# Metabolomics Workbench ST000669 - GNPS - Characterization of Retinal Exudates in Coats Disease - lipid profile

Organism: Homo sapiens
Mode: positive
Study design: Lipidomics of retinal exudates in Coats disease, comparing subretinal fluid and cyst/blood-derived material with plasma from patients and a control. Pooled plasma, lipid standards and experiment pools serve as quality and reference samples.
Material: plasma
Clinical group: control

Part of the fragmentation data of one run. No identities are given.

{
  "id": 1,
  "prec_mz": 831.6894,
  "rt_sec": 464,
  "mz": [184.073, 772.512, 773.572, 773.640, 831.693],
  "intensity": [28, 2, 1, 12, 100]
}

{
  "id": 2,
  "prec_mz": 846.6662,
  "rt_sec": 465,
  "mz": [184.073, 788.615],
  "intensity": [15, 100]
}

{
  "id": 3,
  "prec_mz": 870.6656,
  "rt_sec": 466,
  "mz": [184.073, 810.584, 811.561, 812.614],
  "intensity": [12, 3, 6, 100]
}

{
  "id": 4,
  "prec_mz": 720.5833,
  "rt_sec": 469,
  "mz": [184.072, 579.536, 720.580],
  "intensity": [19, 33, 100]
}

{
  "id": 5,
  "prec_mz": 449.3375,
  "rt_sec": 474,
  "mz": [59.063, 59.085, 117.071, 410.799, 419.315, 419.829, 449.344],
  "intensity": [90, 5, 3, 4, 30, 4, 100]
}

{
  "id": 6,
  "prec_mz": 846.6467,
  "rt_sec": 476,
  "mz": [184.073, 788.616, 846.650],
  "intensity": [14, 100, 49]
}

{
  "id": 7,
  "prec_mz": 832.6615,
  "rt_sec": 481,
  "mz": [124.998, 184.073, 185.073, 361.271, 444.324, 472.352, 517.855, 612.603, 630.625, 649.523, 691.612, 766.543, 773.486, 773.515, 773.622, 774.610, 774.638, 774.665, 792.572, 803.142, 813.675, 829.917, 832.658],
  "intensity": [1, 11, 1, 3, 1, 2, 1, 2, 1, 5, 1, 2, 2, 4, 1, 3, 4, 3, 2, 1, 1, 1, 100]
}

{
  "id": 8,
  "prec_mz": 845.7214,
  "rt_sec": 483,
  "mz": [184.073, 787.607, 787.667, 845.717],
  "intensity": [23, 13, 100, 19]
}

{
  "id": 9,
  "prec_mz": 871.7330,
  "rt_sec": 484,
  "mz": [184.073, 813.683, 871.732],
  "intensity": [19, 100, 18]
}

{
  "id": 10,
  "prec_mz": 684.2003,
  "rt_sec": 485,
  "mz": [73.047, 147.066, 207.034, 221.084, 225.039, 266.997, 281.050, 295.105, 341.020, 355.071, 359.027, 400.987, 429.090, 684.202],
  "intensity": [1, 1, 3, 4, 1, 2, 3, 2, 15, 9, 2, 2, 27, 100]
}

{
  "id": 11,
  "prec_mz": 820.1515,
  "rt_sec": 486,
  "mz": [184.073, 364.360, 504.854, 505.341, 586.602, 604.594, 605.595, 606.610, 612.599, 613.602, 630.618, 631.618, 636.632, 760.615, 760.640, 761.587, 761.619, 762.590, 790.122, 790.622, 792.594, 793.544, 817.516, 820.153],
  "intensity": [2, 1, 1, 1, 1, 1, 1, 1, 1, 1, 2, 1, 3, 2, 1, 1, 1, 3, 1, 5, 1, 1, 1, 100]
}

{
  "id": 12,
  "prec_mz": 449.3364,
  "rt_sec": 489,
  "mz": [59.063, 419.309, 419.325, 449.339],
  "intensity": [94, 5, 5, 100]
}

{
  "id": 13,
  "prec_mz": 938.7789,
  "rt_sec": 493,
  "mz": [149.023, 149.060, 167.035, 167.071, 261.148, 279.157, 391.284, 408.309, 419.351, 475.415, 531.481, 548.503, 851.669, 938.775],
  "intensity": [20, 4, 6, 4, 3, 8, 100, 4, 23, 32, 5, 50, 3, 22]
}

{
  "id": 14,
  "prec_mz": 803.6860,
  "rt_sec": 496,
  "mz": [184.074, 185.077, 186.080, 413.264, 734.576, 785.661, 787.659, 787.684, 793.672, 803.679],
  "intensity": [26, 6, 2, 20, 1, 1, 1, 1, 2, 100]
}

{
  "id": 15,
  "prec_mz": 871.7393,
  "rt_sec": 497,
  "mz": [184.073, 811.663, 813.683, 871.738],
  "intensity": [18, 4, 100, 21]
}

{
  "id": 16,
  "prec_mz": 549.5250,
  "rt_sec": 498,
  "mz": [107.049, 108.053, 149.060, 150.063, 163.113, 167.070, 168.075, 419.351, 420.354, 475.416, 476.416, 532.476],
  "intensity": [13, 3, 35, 11, 5, 19, 7, 21, 72, 18, 100, 17]
}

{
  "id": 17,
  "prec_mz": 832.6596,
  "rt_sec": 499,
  "mz": [184.072, 185.078, 385.275, 448.325, 612.596, 630.631, 649.508, 652.668, 668.636, 670.671, 691.614, 773.498, 773.511, 773.572, 774.624, 803.123, 832.663],
  "intensity": [3, 1, 6, 1, 1, 2, 7, 1, 1, 4, 1, 4, 1, 2, 11, 3, 100]
}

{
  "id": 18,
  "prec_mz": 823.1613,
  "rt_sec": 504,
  "mz": [184.072, 626.597, 627.575, 640.558, 640.600, 652.596, 750.584, 751.529, 751.572, 763.555, 763.573, 764.552, 764.583, 776.588, 777.594, 799.673, 808.708, 809.611, 809.655, 809.684, 810.625, 810.660, 823.154],
  "intensity": [17, 5, 13, 4, 53, 8, 14, 7, 9, 5, 4, 8, 100, 5, 12, 6, 4, 6, 38, 5, 37, 25, 26]
}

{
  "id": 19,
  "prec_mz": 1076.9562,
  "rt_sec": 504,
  "mz": [149.058, 419.354, 475.415, 529.460, 531.481, 548.503, 811.615, 812.673, 813.691, 824.670, 835.662, 1076.957],
  "intensity": [5, 20, 52, 19, 9, 100, 4, 3, 4, 7, 6, 12]
}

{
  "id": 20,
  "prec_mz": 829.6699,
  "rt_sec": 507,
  "mz": [184.074, 185.076, 186.077, 619.616, 631.625, 640.600, 652.604, 764.594, 776.564, 776.595, 809.651, 811.669, 811.708, 822.635, 823.664, 824.651, 824.685, 826.649, 827.169],
  "intensity": [98, 22, 5, 3, 3, 22, 16, 25, 4, 14, 5, 9, 3, 4, 100, 4, 4, 8, 3]
}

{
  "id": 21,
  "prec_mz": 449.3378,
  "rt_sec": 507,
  "mz": [59.062, 420.321, 449.335],
  "intensity": [100, 7, 89]
}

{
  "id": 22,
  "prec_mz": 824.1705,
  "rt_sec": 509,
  "mz": [184.073, 619.622, 640.602, 641.611, 764.594, 765.596, 811.628, 813.665, 824.165],
  "intensity": [16, 4, 86, 24, 100, 21, 4, 3, 20]
}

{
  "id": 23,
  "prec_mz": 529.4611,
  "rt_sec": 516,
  "mz": [57.070, 139.126, 147.044, 165.056, 203.106, 221.117, 259.167, 259.199, 277.187, 413.262, 469.307, 473.405, 529.466],
  "intensity": [2, 2, 8, 10, 7, 26, 36, 2, 3, 2, 19, 29, 100]
}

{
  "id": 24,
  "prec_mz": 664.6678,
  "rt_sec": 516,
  "mz": [59.061, 124.982, 266.287, 277.217, 278.283, 395.273, 440.204, 495.266, 496.277, 517.465, 551.341, 552.325, 552.340, 608.391, 629.541, 646.604, 646.643, 647.451, 647.543, 647.557, 647.627, 664.666],
  "intensity": [22, 2, 5, 5, 5, 1, 4, 9, 9, 5, 7, 11, 16, 5, 3, 14, 33, 7, 22, 9, 12, 100]
}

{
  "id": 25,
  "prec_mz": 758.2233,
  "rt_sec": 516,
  "mz": [147.065, 184.073, 221.086, 266.994, 281.049, 295.099, 299.062, 326.966, 341.015, 355.068, 415.031, 415.056, 429.090, 475.002, 503.105, 741.181, 758.220],
  "intensity": [1, 21, 3, 1, 15, 2, 2, 2, 7, 4, 2, 1, 6, 1, 10, 1, 100]
}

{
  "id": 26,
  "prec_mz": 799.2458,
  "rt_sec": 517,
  "mz": [59.061, 86.097, 113.132, 149.022, 150.023, 167.030, 184.072, 261.148, 279.160, 391.290, 392.288, 773.632, 776.591, 799.247],
  "intensity": [12, 2, 2, 14, 4, 2, 31, 2, 8, 39, 19, 6, 3, 100]
}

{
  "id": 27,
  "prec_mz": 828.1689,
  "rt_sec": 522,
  "mz": [184.072, 185.074, 392.373, 614.627, 615.617, 618.626, 635.549, 645.474, 769.481, 778.624, 779.616, 780.602, 798.620, 798.659, 815.703, 816.685, 816.711, 817.708, 818.697, 828.172],
  "intensity": [28, 2, 1, 1, 1, 3, 1, 1, 4, 2, 2, 1, 4, 1, 2, 4, 4, 9, 3, 100]
}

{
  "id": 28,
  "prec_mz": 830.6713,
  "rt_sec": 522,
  "mz": [184.074, 185.074, 640.588, 640.618, 647.509, 654.616, 764.590, 764.630, 772.569, 772.591, 772.637, 778.587, 778.630, 780.593, 821.675, 821.722, 822.596, 822.634, 822.695, 822.717, 823.637, 823.668, 823.716, 824.672, 825.692, 826.653, 827.175, 827.662, 828.165, 828.180, 828.661],
  "intensity": [30, 5, 6, 13, 5, 14, 54, 3, 5, 4, 10, 27, 15, 3, 15, 16, 3, 3, 8, 12, 33, 100, 18, 6, 3, 3, 4, 21, 6, 3, 5]
}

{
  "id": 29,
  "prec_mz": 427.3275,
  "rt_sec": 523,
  "mz": [118.922, 162.945, 185.119, 222.016, 265.265, 355.865, 418.299, 418.327, 427.327],
  "intensity": [6, 7, 4, 6, 5, 2, 11, 17, 100]
}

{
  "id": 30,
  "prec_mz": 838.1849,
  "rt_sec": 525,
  "mz": [654.613, 655.620, 778.603, 779.610, 838.189],
  "intensity": [67, 16, 100, 30, 10]
}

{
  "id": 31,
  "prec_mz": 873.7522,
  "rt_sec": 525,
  "mz": [184.074, 814.590, 815.696, 873.743],
  "intensity": [18, 4, 100, 15]
}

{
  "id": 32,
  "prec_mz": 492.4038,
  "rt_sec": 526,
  "mz": [60.083, 102.127, 251.048, 307.109, 363.170, 369.011, 419.232, 462.299, 475.295, 492.407],
  "intensity": [3, 100, 6, 10, 24, 3, 13, 3, 32, 35]
}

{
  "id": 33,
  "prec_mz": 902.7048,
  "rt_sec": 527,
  "mz": [184.073, 629.474, 815.697, 843.607, 902.694],
  "intensity": [12, 1, 10, 1, 100]
}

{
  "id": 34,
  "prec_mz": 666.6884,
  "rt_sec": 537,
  "mz": [59.062, 133.085, 155.071, 217.109, 219.211, 264.270, 266.280, 278.291, 279.287, 280.290, 311.294, 369.331, 369.343, 369.359, 433.207, 605.286, 605.621, 606.437, 610.392, 621.619, 630.640, 648.564, 648.591, 648.649, 649.272, 649.310, 649.527, 649.556, 649.653, 664.508],
  "intensity": [28, 3, 16, 8, 3, 3, 13, 3, 11, 6, 44, 5, 5, 12, 11, 10, 7, 7, 3, 3, 5, 3, 5, 62, 19, 100, 9, 7, 3, 4]
}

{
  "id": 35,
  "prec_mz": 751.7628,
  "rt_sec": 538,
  "mz": [59.063, 88.113, 102.127, 118.125, 264.262, 278.280, 362.278, 369.357, 418.816, 427.329, 610.505, 616.630, 632.620, 632.642, 634.644, 646.623, 646.634, 646.655, 650.643, 652.648, 652.675, 664.661, 709.368, 710.341, 710.379, 734.542, 751.761],
  "intensity": [2, 18, 32, 2, 5, 4, 1, 4, 2, 2, 2, 2, 2, 3, 9, 1, 2, 4, 1, 3, 3, 11, 7, 10, 44, 2, 100]
}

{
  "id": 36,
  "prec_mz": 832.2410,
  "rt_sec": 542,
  "mz": [184.074, 185.073, 221.082, 225.041, 267.000, 281.049, 295.114, 341.015, 355.069, 400.986, 415.039, 429.090, 503.100, 577.132, 649.495, 649.521, 773.477, 773.515, 824.635, 832.239],
  "intensity": [6, 1, 3, 1, 1, 7, 2, 3, 26, 3, 4, 5, 5, 2, 1, 4, 1, 3, 1, 100]
}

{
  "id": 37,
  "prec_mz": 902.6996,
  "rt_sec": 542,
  "mz": [184.072, 718.618, 815.700, 842.618, 843.610, 902.695],
  "intensity": [11, 1, 22, 1, 4, 100]
}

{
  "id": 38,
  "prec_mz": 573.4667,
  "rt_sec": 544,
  "mz": [59.063, 573.460],
  "intensity": [40, 100]
}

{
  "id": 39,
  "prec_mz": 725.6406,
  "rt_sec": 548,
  "mz": [59.062, 60.063, 88.113, 335.126, 369.359, 413.267, 542.472, 542.495, 634.629, 634.655, 652.658, 666.479, 725.636],
  "intensity": [18, 1, 1, 6, 1, 5, 1, 4, 1, 1, 2, 11, 100]
}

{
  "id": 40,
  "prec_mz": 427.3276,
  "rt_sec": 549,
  "mz": [344.962, 418.321, 427.327],
  "intensity": [7, 38, 100]
}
